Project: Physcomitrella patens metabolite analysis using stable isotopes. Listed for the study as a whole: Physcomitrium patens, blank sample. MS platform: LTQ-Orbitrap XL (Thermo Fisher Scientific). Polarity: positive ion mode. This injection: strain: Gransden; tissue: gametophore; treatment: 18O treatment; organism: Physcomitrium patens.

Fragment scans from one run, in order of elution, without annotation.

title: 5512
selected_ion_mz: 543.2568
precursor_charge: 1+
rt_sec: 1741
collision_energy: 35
mz: [525.281, 523.099, 499.416, 485.227, 459.273, 449.259, 295.251, 293.155, 275.189, 237.178, 231.054, 211.165, 209.177, 201.040, 199.147, 191.079, 189.131, 181.122]
rel: [15, 12, 6, 15, 100, 9, 34, 10, 47, 6, 6, 96, 24, 71, 19, 45, 7, 10]

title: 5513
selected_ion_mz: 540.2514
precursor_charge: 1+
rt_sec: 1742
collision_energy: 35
mz: [522.236, 496.362, 482.205, 456.208, 455.260, 438.230, 292.241, 291.080, 274.270, 273.101, 256.232, 208.164, 207.167, 198.117, 197.098, 190.142, 189.085, 179.150]
rel: [26, 12, 16, 100, 28, 8, 40, 23, 50, 28, 11, 82, 92, 49, 63, 33, 35, 12]

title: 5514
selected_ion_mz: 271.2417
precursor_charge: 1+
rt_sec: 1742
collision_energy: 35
mz: [243.112, 229.247, 215.181, 201.163, 187.131, 177.130, 175.142, 173.155, 159.198, 149.147, 147.094, 135.112, 121.145, 119.106, 109.079, 95.045, 93.095, 81.108]
rel: [20, 47, 100, 57, 29, 17, 69, 10, 6, 25, 19, 27, 26, 19, 42, 22, 6, 5]

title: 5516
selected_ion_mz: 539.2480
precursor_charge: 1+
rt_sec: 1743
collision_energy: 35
mz: [521.115, 503.189, 495.158, 481.299, 456.203, 455.223, 445.162, 291.135, 274.279, 273.156, 255.238, 231.227, 208.240, 207.151, 198.208, 197.107, 189.119, 179.094]
rel: [14, 5, 5, 10, 13, 64, 5, 45, 7, 45, 6, 6, 10, 100, 5, 65, 35, 8]

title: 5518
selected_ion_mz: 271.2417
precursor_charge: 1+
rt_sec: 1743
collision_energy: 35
mz: [243.220, 229.236, 215.148, 189.162, 187.164, 177.169, 175.110, 173.157, 163.207, 161.143, 149.075, 135.140, 133.114, 123.063, 121.070, 119.059, 109.048, 105.102]
rel: [17, 43, 100, 22, 23, 15, 80, 11, 24, 49, 23, 27, 15, 9, 22, 22, 50, 8]

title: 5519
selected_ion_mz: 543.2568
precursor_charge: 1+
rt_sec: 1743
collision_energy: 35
mz: [525.272, 523.181, 485.322, 459.255, 458.373, 295.215, 294.333, 293.165, 275.210, 217.171, 211.249, 210.149, 209.168, 201.218, 200.086, 199.134, 191.167, 181.100]
rel: [18, 8, 17, 96, 13, 38, 10, 10, 47, 8, 100, 12, 33, 67, 9, 20, 42, 11]

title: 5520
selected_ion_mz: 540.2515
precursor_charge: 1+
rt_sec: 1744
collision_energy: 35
mz: [522.284, 504.112, 496.367, 482.236, 456.358, 455.413, 446.069, 292.213, 291.078, 274.324, 273.318, 230.996, 208.174, 207.129, 198.111, 197.089, 190.162, 189.133]
rel: [24, 9, 10, 13, 100, 29, 10, 40, 22, 50, 34, 9, 75, 91, 45, 62, 25, 25]

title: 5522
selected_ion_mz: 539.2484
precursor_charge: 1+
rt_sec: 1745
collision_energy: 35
mz: [521.109, 503.112, 495.419, 481.155, 456.213, 455.239, 445.024, 291.150, 274.228, 273.138, 255.303, 231.046, 208.187, 207.163, 198.116, 197.093, 189.134, 179.104]
rel: [16, 6, 4, 6, 15, 68, 4, 43, 6, 38, 5, 6, 12, 100, 8, 68, 35, 8]

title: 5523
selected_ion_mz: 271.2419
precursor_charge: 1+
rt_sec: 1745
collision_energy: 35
mz: [243.090, 229.170, 215.217, 201.239, 189.181, 187.164, 175.207, 163.213, 161.096, 149.138, 147.072, 135.170, 133.097, 121.044, 119.133, 109.098, 107.065, 95.052]
rel: [18, 42, 100, 53, 23, 27, 68, 24, 42, 23, 22, 24, 15, 22, 18, 42, 11, 22]

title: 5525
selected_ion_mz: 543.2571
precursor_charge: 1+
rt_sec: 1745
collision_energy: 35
mz: [525.354, 523.221, 499.296, 485.119, 459.193, 458.405, 449.096, 295.186, 293.121, 275.078, 211.154, 210.059, 209.215, 201.115, 199.172, 191.066, 189.196, 181.177]
rel: [15, 9, 7, 15, 92, 17, 7, 34, 13, 49, 100, 11, 26, 55, 19, 45, 7, 10]

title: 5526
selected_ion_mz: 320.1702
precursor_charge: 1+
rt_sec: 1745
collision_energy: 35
mz: [264.080, 248.165, 230.098, 212.104, 148.079]
rel: [100, 1, 13, 1, 1]

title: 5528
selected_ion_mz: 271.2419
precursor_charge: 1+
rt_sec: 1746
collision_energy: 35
mz: [243.056, 229.273, 216.209, 215.172, 201.153, 189.169, 187.202, 177.184, 175.142, 161.096, 149.100, 147.094, 135.096, 133.106, 121.069, 119.086, 109.077, 95.063]
rel: [20, 46, 14, 100, 52, 19, 27, 15, 71, 46, 22, 20, 25, 17, 24, 18, 67, 25]

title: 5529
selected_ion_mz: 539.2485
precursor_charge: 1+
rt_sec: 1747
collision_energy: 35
mz: [521.236, 503.216, 495.295, 481.365, 455.238, 445.170, 437.259, 315.262, 291.141, 273.295, 255.215, 231.073, 215.187, 207.127, 197.110, 189.141, 179.121, 159.200]
rel: [17, 6, 6, 12, 88, 5, 6, 4, 36, 41, 8, 7, 5, 100, 64, 39, 10, 4]

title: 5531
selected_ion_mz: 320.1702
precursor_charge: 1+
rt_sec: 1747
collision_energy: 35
mz: [264.067, 248.154, 230.093, 212.093, 148.145]
rel: [100, 1, 12, 1, 1]

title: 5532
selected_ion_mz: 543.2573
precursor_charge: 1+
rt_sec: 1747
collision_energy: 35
mz: [525.253, 523.302, 499.213, 485.250, 459.215, 458.427, 295.318, 294.701, 293.317, 275.111, 273.276, 211.185, 209.208, 201.145, 200.244, 199.111, 191.165, 181.112]
rel: [23, 13, 11, 16, 100, 18, 30, 17, 13, 58, 10, 100, 36, 72, 11, 26, 47, 12]

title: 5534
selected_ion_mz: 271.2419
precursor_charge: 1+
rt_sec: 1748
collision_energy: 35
mz: [243.101, 229.166, 216.168, 215.174, 201.173, 187.206, 177.202, 175.132, 163.138, 161.184, 149.148, 147.189, 135.140, 133.099, 121.143, 119.112, 109.050, 95.101]
rel: [17, 41, 16, 100, 53, 23, 14, 70, 20, 45, 24, 19, 23, 17, 22, 19, 55, 22]

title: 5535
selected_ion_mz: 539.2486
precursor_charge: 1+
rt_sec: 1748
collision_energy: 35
mz: [521.123, 495.209, 481.284, 455.207, 445.022, 437.252, 419.210, 411.268, 291.142, 273.208, 255.194, 231.057, 215.227, 207.147, 197.152, 189.133, 179.148, 173.116]
rel: [18, 5, 11, 82, 6, 4, 5, 4, 36, 44, 7, 6, 4, 100, 69, 37, 10, 4]

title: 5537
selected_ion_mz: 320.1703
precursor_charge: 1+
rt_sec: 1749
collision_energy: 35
mz: [264.088, 248.175, 230.139, 148.125]
rel: [100, 1, 13, 1]

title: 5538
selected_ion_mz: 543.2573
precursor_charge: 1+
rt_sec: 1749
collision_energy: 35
mz: [525.309, 524.600, 523.106, 499.247, 485.328, 459.208, 458.231, 449.144, 295.151, 293.098, 275.195, 273.161, 211.161, 209.207, 201.240, 199.174, 191.155, 181.195]
rel: [22, 11, 11, 10, 13, 100, 14, 9, 31, 14, 47, 8, 91, 35, 58, 27, 40, 9]

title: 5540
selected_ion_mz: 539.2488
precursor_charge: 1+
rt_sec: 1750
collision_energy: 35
mz: [521.264, 495.272, 481.315, 456.263, 455.196, 445.110, 292.177, 291.128, 274.244, 273.176, 255.187, 231.022, 215.193, 208.185, 207.179, 197.142, 189.152, 179.173]
rel: [19, 5, 9, 18, 77, 6, 5, 43, 7, 45, 6, 7, 5, 10, 100, 69, 37, 9]

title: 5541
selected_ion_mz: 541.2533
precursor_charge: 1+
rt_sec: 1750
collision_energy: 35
mz: [523.339, 497.334, 483.340, 457.234, 456.336, 293.179, 292.344, 291.159, 275.277, 274.306, 273.172, 209.148, 208.194, 207.205, 199.166, 197.144, 191.208, 189.115]
rel: [13, 8, 11, 84, 12, 35, 7, 7, 23, 7, 30, 100, 7, 20, 64, 17, 20, 25]

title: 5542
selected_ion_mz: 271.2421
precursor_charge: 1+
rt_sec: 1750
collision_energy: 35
mz: [243.050, 229.187, 215.158, 201.239, 175.091, 173.219, 161.142, 159.155, 147.182, 135.066, 133.068, 123.146, 121.141, 119.033, 109.032, 107.067, 105.127, 95.062]
rel: [16, 45, 100, 57, 67, 9, 42, 9, 21, 23, 16, 11, 21, 18, 40, 11, 8, 23]

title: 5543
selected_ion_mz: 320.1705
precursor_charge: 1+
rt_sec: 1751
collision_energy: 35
mz: [302.278, 264.045, 248.082, 230.092, 212.116, 148.160]
rel: [1, 100, 1, 13, 1, 1]

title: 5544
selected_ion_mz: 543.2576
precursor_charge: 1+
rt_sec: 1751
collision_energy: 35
mz: [525.312, 524.682, 523.085, 485.325, 459.325, 458.320, 295.215, 294.339, 293.189, 275.075, 227.128, 211.163, 210.193, 209.204, 201.191, 199.078, 191.147, 181.101]
rel: [25, 9, 12, 15, 100, 13, 36, 8, 14, 60, 8, 92, 14, 37, 66, 27, 50, 13]

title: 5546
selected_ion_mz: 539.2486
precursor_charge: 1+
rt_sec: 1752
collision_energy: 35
mz: [521.220, 503.083, 495.137, 481.224, 456.305, 455.249, 292.212, 291.089, 274.202, 273.209, 255.124, 231.046, 215.209, 208.205, 207.169, 197.125, 189.137, 179.153]
rel: [14, 5, 8, 6, 15, 70, 7, 39, 6, 46, 5, 9, 5, 9, 100, 70, 34, 10]

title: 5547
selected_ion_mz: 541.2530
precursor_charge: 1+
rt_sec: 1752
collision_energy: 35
mz: [523.361, 521.190, 497.363, 483.367, 457.136, 447.031, 293.142, 291.160, 275.307, 273.240, 255.299, 209.206, 207.177, 199.224, 197.113, 191.198, 189.173, 179.120]
rel: [13, 9, 8, 10, 97, 6, 35, 7, 22, 25, 6, 100, 16, 66, 14, 17, 24, 8]

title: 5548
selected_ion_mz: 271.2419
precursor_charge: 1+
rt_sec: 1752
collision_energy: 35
mz: [253.114, 243.239, 229.214, 215.223, 201.136, 189.153, 187.183, 177.205, 175.068, 173.197, 161.137, 149.111, 147.178, 135.161, 133.158, 119.020, 109.055, 95.099]
rel: [14, 16, 43, 100, 55, 22, 24, 17, 70, 11, 43, 24, 20, 24, 13, 17, 45, 21]

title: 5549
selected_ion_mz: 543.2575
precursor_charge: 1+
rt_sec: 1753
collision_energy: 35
mz: [525.243, 523.173, 499.106, 485.342, 459.258, 458.211, 396.225, 295.183, 293.146, 275.228, 273.118, 211.202, 210.100, 209.131, 201.100, 199.170, 191.161, 181.103]
rel: [33, 9, 11, 11, 100, 16, 10, 34, 11, 46, 9, 94, 14, 38, 57, 24, 39, 11]

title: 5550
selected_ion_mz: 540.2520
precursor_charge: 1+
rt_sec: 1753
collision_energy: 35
mz: [522.296, 496.195, 482.335, 456.182, 455.238, 446.070, 292.180, 291.111, 274.253, 273.162, 208.159, 207.146, 198.122, 197.074, 192.209, 190.201, 189.186, 179.079]
rel: [33, 9, 19, 100, 22, 7, 45, 25, 52, 30, 83, 95, 46, 56, 7, 28, 36, 10]

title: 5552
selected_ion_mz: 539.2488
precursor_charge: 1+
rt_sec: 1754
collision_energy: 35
mz: [521.312, 520.591, 495.238, 481.235, 456.281, 455.204, 445.026, 292.212, 291.101, 274.266, 273.166, 255.068, 230.969, 208.158, 207.181, 197.165, 189.147, 179.086]
rel: [11, 7, 5, 9, 12, 68, 6, 6, 41, 7, 47, 7, 8, 9, 100, 70, 35, 11]

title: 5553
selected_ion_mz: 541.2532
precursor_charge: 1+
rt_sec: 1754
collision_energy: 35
mz: [523.255, 522.600, 483.331, 457.268, 456.380, 293.298, 292.362, 275.283, 273.167, 209.220, 208.228, 207.212, 199.179, 198.181, 197.112, 191.233, 189.161, 179.158]
rel: [16, 11, 13, 95, 14, 42, 11, 29, 33, 100, 10, 25, 66, 10, 17, 23, 29, 10]

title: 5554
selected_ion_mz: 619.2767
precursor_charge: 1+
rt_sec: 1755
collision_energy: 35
mz: [601.206, 599.192, 591.211, 583.211, 573.220, 482.228, 481.361, 480.198, 470.135, 464.172, 456.202, 454.221, 438.226, 428.266, 398.272, 307.303, 305.233]
rel: [100, 1, 43, 1, 9, 14, 4, 1, 6, 4, 21, 3, 8, 5, 3, 1, 1]

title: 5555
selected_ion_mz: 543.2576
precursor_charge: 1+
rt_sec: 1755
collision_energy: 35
mz: [525.161, 523.129, 507.129, 499.252, 485.242, 459.183, 458.531, 396.271, 295.026, 293.170, 275.123, 227.226, 211.222, 209.199, 201.197, 200.211, 199.158, 191.168]
rel: [56, 17, 9, 8, 15, 93, 16, 10, 44, 11, 62, 13, 100, 34, 72, 10, 24, 41]

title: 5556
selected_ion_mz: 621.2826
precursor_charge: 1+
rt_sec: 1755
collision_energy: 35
mz: [603.268, 602.400, 601.227, 593.259, 592.474, 575.291, 574.410, 484.327, 483.257, 472.150, 466.244, 458.270, 457.237, 456.172, 440.289, 438.281, 430.242, 400.254]
rel: [100, 25, 10, 32, 12, 7, 2, 6, 4, 4, 3, 12, 5, 9, 3, 4, 2, 2]

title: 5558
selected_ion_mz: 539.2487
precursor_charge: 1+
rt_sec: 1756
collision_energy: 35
mz: [522.313, 521.142, 520.281, 503.336, 481.221, 456.255, 455.184, 313.360, 291.102, 274.175, 273.226, 255.207, 231.055, 208.170, 207.181, 197.170, 189.122, 179.122]
rel: [6, 22, 7, 6, 6, 15, 77, 7, 47, 7, 44, 8, 7, 9, 100, 73, 34, 11]

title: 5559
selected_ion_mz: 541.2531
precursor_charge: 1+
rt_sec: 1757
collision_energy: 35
mz: [523.244, 522.618, 505.086, 497.280, 483.275, 457.169, 447.161, 293.156, 275.224, 273.183, 255.218, 209.137, 207.247, 199.183, 197.096, 191.223, 189.127, 179.163]
rel: [23, 9, 9, 11, 12, 100, 8, 39, 26, 36, 7, 98, 18, 71, 12, 18, 27, 8]

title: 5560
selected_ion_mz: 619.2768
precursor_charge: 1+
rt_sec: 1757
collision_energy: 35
mz: [601.188, 599.184, 591.186, 583.398, 573.255, 482.220, 481.404, 480.220, 470.281, 464.180, 456.237, 454.254, 438.229, 428.171, 410.354, 398.304, 307.252, 305.241]
rel: [100, 1, 44, 1, 9, 26, 11, 3, 5, 5, 23, 2, 6, 5, 1, 5, 2, 2]

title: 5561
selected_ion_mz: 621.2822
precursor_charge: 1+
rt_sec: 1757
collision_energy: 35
mz: [603.227, 602.462, 601.271, 593.309, 592.403, 575.381, 573.226, 484.171, 483.214, 482.198, 472.296, 466.231, 458.242, 457.395, 456.162, 440.291, 438.205, 400.197]
rel: [100, 31, 15, 38, 15, 8, 3, 10, 6, 3, 4, 4, 12, 5, 13, 4, 5, 3]

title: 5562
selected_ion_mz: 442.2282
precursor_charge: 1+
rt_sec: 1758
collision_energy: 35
mz: [433.058, 424.319, 423.462, 422.216, 414.291, 396.249, 368.886, 368.239, 356.222, 350.791, 316.942, 295.294, 276.085, 275.330, 249.036, 247.113, 231.104, 177.038]
rel: [13, 100, 21, 14, 6, 6, 48, 14, 8, 34, 8, 9, 8, 12, 22, 9, 8, 23]

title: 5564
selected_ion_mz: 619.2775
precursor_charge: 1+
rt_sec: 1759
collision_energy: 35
mz: [602.239, 601.144, 592.252, 591.227, 573.282, 483.254, 482.201, 481.227, 480.176, 470.044, 464.172, 457.159, 456.205, 454.231, 438.206, 428.262, 307.189, 305.178]
rel: [20, 100, 11, 33, 9, 7, 30, 13, 50, 5, 4, 3, 18, 3, 6, 4, 4, 7]

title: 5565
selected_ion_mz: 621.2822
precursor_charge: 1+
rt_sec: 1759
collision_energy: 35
mz: [603.257, 602.357, 601.144, 593.279, 592.449, 575.241, 574.429, 484.226, 483.252, 482.171, 472.150, 466.199, 458.220, 457.377, 456.237, 440.299, 438.117, 307.252]
rel: [100, 24, 13, 32, 14, 7, 3, 8, 7, 3, 5, 3, 12, 5, 10, 4, 4, 3]

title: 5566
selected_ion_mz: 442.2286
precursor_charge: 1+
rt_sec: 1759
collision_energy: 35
mz: [433.214, 424.514, 423.802, 423.121, 422.072, 406.095, 401.126, 398.132, 396.003, 369.009, 368.373, 356.169, 351.020, 350.332, 317.063, 248.906, 247.055, 177.056]
rel: [12, 100, 26, 11, 10, 16, 16, 10, 12, 46, 26, 8, 33, 16, 9, 38, 10, 31]

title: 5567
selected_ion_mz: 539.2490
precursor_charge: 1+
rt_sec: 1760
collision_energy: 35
mz: [521.273, 503.159, 495.259, 481.246, 455.310, 445.072, 437.237, 315.278, 291.139, 273.173, 255.243, 231.042, 215.117, 207.162, 197.203, 192.154, 189.146, 179.166]
rel: [23, 8, 7, 8, 80, 8, 6, 5, 54, 57, 8, 5, 5, 100, 65, 5, 36, 10]

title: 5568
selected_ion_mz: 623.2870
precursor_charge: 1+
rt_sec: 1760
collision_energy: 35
mz: [605.165, 604.380, 603.352, 602.546, 595.219, 594.379, 593.398, 577.304, 575.259, 486.223, 474.322, 460.293, 459.141, 458.280, 456.191, 440.326, 430.260, 309.292]
rel: [100, 26, 27, 5, 37, 15, 4, 7, 4, 7, 4, 5, 4, 14, 4, 6, 4, 3]

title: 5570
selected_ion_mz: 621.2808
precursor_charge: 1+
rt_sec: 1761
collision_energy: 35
mz: [604.265, 603.253, 602.229, 601.275, 600.626, 594.320, 593.230, 592.364, 591.212, 575.360, 573.201, 484.242, 483.261, 482.141, 458.182, 457.227, 456.184, 438.301]
rel: [21, 100, 43, 66, 7, 11, 30, 16, 33, 6, 8, 10, 9, 26, 13, 8, 28, 8]

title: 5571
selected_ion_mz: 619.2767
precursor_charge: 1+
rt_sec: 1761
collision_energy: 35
mz: [601.197, 599.314, 591.212, 583.108, 573.339, 482.185, 481.259, 480.449, 470.184, 464.197, 456.207, 454.213, 452.094, 438.196, 428.312, 398.230, 307.171, 305.186]
rel: [100, 1, 43, 2, 9, 27, 7, 4, 5, 5, 22, 4, 1, 7, 4, 4, 3, 2]

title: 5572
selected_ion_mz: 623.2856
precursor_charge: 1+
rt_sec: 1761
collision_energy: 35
mz: [605.247, 604.457, 603.168, 595.344, 594.414, 577.297, 575.378, 486.234, 484.262, 474.155, 468.145, 460.253, 459.141, 458.136, 456.167, 440.088, 430.214, 400.265]
rel: [100, 27, 36, 45, 14, 8, 3, 8, 3, 6, 5, 5, 3, 21, 4, 7, 4, 3]

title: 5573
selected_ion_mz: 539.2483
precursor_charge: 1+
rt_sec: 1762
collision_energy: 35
mz: [529.986, 521.158, 503.403, 495.228, 481.192, 455.294, 444.849, 437.161, 411.034, 291.198, 273.220, 255.279, 234.955, 231.291, 207.131, 197.153, 189.146, 161.118]
rel: [3, 24, 5, 6, 6, 57, 3, 4, 4, 45, 46, 4, 4, 4, 100, 53, 42, 4]

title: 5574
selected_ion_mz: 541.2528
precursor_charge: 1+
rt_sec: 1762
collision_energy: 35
mz: [523.328, 522.584, 505.171, 497.196, 483.146, 457.234, 293.086, 291.174, 275.323, 273.100, 209.240, 207.119, 199.133, 197.154, 191.217, 189.174, 181.098, 179.195]
rel: [26, 7, 9, 8, 8, 62, 53, 8, 33, 39, 100, 18, 59, 13, 23, 26, 6, 8]

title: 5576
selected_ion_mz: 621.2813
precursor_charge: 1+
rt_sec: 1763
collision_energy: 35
mz: [604.203, 603.279, 602.377, 601.161, 594.223, 593.278, 592.305, 591.129, 575.275, 573.303, 484.218, 483.137, 482.123, 458.253, 457.224, 456.131, 438.279, 428.179]
rel: [25, 100, 69, 89, 11, 43, 22, 41, 9, 11, 14, 7, 27, 14, 12, 34, 10, 6]

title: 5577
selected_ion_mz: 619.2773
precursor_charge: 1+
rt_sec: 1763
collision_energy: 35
mz: [601.162, 599.282, 591.151, 583.298, 573.265, 482.283, 481.380, 480.241, 470.138, 464.299, 456.144, 454.228, 438.194, 428.314, 410.245, 398.264, 307.344]
rel: [100, 3, 42, 2, 10, 22, 8, 2, 7, 4, 23, 3, 7, 4, 1, 3, 1]

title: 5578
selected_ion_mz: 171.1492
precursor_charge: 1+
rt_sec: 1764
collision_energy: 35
mz: [155.119, 154.057, 144.047, 131.045, 126.107, 90.009, 89.054, 73.042, 72.032]
rel: [3, 2, 1, 1, 2, 54, 100, 9, 16]

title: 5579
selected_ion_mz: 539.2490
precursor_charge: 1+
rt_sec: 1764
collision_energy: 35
mz: [521.299, 520.641, 503.208, 455.315, 437.058, 419.281, 291.229, 273.153, 255.285, 235.012, 231.294, 207.142, 197.141, 192.158, 189.225, 179.149, 161.119, 159.100]
rel: [17, 3, 5, 40, 5, 4, 54, 59, 5, 4, 5, 100, 66, 3, 45, 12, 4, 4]

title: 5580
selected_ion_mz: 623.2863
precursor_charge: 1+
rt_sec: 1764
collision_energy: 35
mz: [605.248, 604.426, 603.251, 602.401, 595.249, 594.376, 593.531, 577.378, 486.152, 485.199, 474.198, 468.216, 460.299, 459.231, 458.124, 456.294, 440.269, 430.292]
rel: [100, 28, 33, 7, 52, 14, 5, 6, 13, 5, 7, 5, 6, 4, 27, 5, 7, 4]

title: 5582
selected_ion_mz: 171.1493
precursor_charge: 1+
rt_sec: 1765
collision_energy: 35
mz: [132.072, 90.098, 89.016, 72.026]
rel: [2, 5, 100, 15]

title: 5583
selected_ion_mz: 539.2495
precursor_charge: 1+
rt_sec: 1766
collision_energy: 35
mz: [521.189, 520.468, 503.219, 495.269, 455.304, 437.280, 315.353, 291.260, 273.160, 255.264, 235.080, 231.158, 217.215, 215.164, 213.232, 207.112, 197.109, 179.216]
rel: [12, 4, 3, 3, 27, 3, 3, 54, 58, 5, 4, 4, 3, 4, 3, 100, 48, 14]

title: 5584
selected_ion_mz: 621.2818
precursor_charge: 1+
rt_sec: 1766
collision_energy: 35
mz: [603.247, 602.476, 601.168, 593.205, 592.378, 575.245, 484.194, 483.339, 482.224, 472.257, 466.234, 458.225, 457.294, 456.147, 440.288, 438.284, 430.349, 400.356]
rel: [100, 51, 22, 54, 20, 10, 30, 15, 5, 11, 6, 20, 9, 17, 5, 4, 4, 4]

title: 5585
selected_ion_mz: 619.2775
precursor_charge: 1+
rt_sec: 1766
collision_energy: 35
mz: [601.152, 599.355, 591.181, 587.180, 583.151, 573.375, 482.242, 481.328, 480.174, 470.172, 464.255, 456.179, 454.292, 438.233, 428.173, 398.229, 333.211, 261.183]
rel: [100, 4, 42, 1, 1, 7, 32, 8, 3, 12, 6, 21, 2, 6, 4, 4, 3, 1]

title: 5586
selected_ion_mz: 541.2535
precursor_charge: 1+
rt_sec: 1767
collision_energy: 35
mz: [523.224, 505.393, 497.285, 457.131, 293.306, 291.167, 275.225, 273.175, 255.186, 237.047, 209.081, 207.256, 199.145, 197.140, 191.202, 189.165, 181.093, 179.126]
rel: [18, 5, 7, 36, 47, 8, 33, 32, 5, 5, 100, 15, 44, 9, 20, 21, 9, 8]

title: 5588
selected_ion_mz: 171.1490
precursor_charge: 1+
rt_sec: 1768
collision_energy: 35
mz: [132.036, 90.084, 89.013, 72.034]
rel: [2, 5, 100, 14]

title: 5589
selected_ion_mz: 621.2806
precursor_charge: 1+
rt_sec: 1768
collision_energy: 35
mz: [603.274, 602.453, 601.282, 593.258, 592.389, 575.258, 484.271, 483.385, 482.286, 472.180, 466.225, 458.248, 457.254, 456.207, 440.268, 438.190, 400.254, 335.154]
rel: [100, 40, 17, 49, 17, 11, 40, 18, 8, 12, 8, 17, 7, 16, 5, 5, 4, 4]

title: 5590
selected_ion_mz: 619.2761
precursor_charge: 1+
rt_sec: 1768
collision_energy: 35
mz: [601.278, 600.645, 599.238, 591.161, 583.294, 573.375, 482.236, 481.378, 480.167, 470.219, 469.384, 464.201, 456.194, 454.334, 438.299, 428.301, 398.299, 333.188]
rel: [100, 18, 5, 46, 3, 12, 55, 17, 4, 12, 3, 8, 25, 3, 9, 5, 4, 5]

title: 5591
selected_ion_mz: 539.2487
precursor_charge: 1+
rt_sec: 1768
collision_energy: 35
mz: [521.246, 520.054, 503.080, 481.169, 455.340, 437.155, 315.342, 291.142, 273.128, 235.157, 231.056, 207.176, 197.152, 192.217, 191.011, 189.143, 181.208, 179.030]
rel: [15, 4, 4, 5, 43, 6, 7, 70, 57, 4, 4, 100, 57, 5, 4, 45, 4, 17]

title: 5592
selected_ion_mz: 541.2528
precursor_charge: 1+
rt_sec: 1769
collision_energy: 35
mz: [523.019, 497.287, 457.367, 293.113, 291.199, 275.191, 273.211, 255.259, 209.265, 208.101, 207.132, 199.254, 197.096, 191.122, 189.191, 183.076, 181.156, 179.082]
rel: [32, 10, 39, 52, 9, 57, 38, 8, 100, 6, 14, 52, 8, 22, 21, 6, 9, 6]

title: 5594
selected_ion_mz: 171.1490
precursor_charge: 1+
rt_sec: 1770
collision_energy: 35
mz: [153.080, 131.969, 131.110, 90.111, 88.994, 71.943]
rel: [1, 4, 1, 3, 100, 17]

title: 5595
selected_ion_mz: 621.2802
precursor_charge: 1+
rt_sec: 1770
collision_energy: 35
mz: [603.232, 602.419, 601.184, 593.209, 592.541, 591.718, 575.312, 484.307, 483.348, 482.132, 472.304, 471.542, 466.243, 458.167, 457.342, 456.085, 440.268, 438.245]
rel: [100, 35, 22, 47, 17, 5, 11, 49, 18, 5, 10, 5, 6, 17, 8, 16, 5, 5]

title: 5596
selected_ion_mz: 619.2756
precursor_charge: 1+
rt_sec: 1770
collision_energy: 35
mz: [601.170, 599.335, 591.149, 587.230, 583.273, 573.232, 482.169, 481.362, 480.285, 470.191, 464.267, 456.183, 454.191, 438.224, 428.227, 398.245, 333.264, 261.127]
rel: [100, 3, 39, 1, 1, 9, 47, 10, 4, 12, 6, 20, 3, 6, 4, 3, 3, 1]

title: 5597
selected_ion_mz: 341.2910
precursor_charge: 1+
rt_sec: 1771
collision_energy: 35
mz: [331.767, 330.785, 323.182, 321.360, 317.091, 316.140, 309.217, 297.100, 295.137, 281.303, 265.125, 241.084, 236.127, 235.254, 234.130, 233.170, 211.242, 171.109]
rel: [5, 4, 45, 5, 3, 3, 3, 2, 9, 3, 3, 2, 44, 10, 23, 8, 3, 100]

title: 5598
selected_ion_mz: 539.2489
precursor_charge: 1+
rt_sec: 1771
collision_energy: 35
mz: [530.327, 529.576, 521.165, 503.236, 495.276, 481.383, 465.225, 455.259, 291.200, 273.240, 255.175, 230.996, 215.190, 207.148, 197.111, 189.229, 179.179, 173.061]
rel: [7, 6, 45, 5, 10, 5, 4, 42, 71, 75, 7, 5, 6, 100, 72, 55, 11, 5]

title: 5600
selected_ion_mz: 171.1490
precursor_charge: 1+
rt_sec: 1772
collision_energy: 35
mz: [155.120, 132.059, 131.136, 90.078, 88.990, 72.084]
rel: [2, 6, 2, 5, 100, 14]

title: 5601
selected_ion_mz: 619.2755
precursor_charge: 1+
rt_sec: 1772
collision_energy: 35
mz: [601.167, 599.123, 591.173, 587.286, 583.115, 573.229, 482.177, 480.197, 470.237, 464.328, 462.043, 456.248, 454.209, 438.192, 428.278, 398.232, 333.242, 261.213]
rel: [100, 5, 39, 2, 1, 10, 47, 2, 9, 6, 1, 22, 3, 6, 4, 3, 3, 1]

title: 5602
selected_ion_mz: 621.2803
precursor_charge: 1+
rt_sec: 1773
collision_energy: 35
mz: [603.284, 602.418, 601.163, 593.349, 592.611, 575.364, 484.226, 483.311, 482.144, 472.289, 466.119, 458.222, 457.242, 456.162, 440.231, 438.266, 430.353, 335.194]
rel: [100, 18, 22, 42, 13, 10, 34, 6, 4, 12, 6, 18, 3, 11, 4, 5, 4, 4]

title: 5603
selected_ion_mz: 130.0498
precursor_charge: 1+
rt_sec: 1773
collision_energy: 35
mz: [113.031, 112.129, 102.098, 85.965, 83.972]
rel: [2, 2, 3, 2, 100]

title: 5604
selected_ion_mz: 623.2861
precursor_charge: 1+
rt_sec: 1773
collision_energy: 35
mz: [605.144, 603.282, 602.657, 595.176, 591.232, 577.302, 575.317, 486.308, 485.439, 484.220, 474.114, 468.187, 460.281, 458.266, 456.278, 440.233, 430.255, 400.330]
rel: [100, 35, 7, 51, 3, 7, 4, 18, 5, 4, 8, 4, 5, 18, 4, 9, 3, 3]
